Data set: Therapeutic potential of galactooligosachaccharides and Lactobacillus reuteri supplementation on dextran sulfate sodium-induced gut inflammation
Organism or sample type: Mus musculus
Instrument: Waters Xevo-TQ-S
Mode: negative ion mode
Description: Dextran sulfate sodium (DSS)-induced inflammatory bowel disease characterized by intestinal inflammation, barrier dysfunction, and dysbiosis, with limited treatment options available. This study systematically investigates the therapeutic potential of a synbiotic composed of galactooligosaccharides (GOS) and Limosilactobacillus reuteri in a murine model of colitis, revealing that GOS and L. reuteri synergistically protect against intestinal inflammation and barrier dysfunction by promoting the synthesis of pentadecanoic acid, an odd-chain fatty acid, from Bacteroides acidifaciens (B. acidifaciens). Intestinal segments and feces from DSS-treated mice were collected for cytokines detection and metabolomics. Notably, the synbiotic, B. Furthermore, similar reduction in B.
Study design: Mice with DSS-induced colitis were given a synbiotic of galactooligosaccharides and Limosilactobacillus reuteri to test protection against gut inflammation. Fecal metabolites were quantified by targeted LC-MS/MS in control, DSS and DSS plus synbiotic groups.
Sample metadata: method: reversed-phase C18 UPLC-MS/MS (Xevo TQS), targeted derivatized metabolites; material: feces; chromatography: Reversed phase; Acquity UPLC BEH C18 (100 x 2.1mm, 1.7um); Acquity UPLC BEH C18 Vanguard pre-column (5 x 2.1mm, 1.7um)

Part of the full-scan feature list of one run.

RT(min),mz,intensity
6.67,415.000,9.3e4
6.72,658.900,1.2e3
6.78,429.000,1.1e5
6.81,415.000,4.2e4
6.84,236.000,1.6e4
6.95,429.000,3.2e4
6.96,236.000,3.1e4
7.12,236.000,7.6e4
7.16,415.000,6.3e3
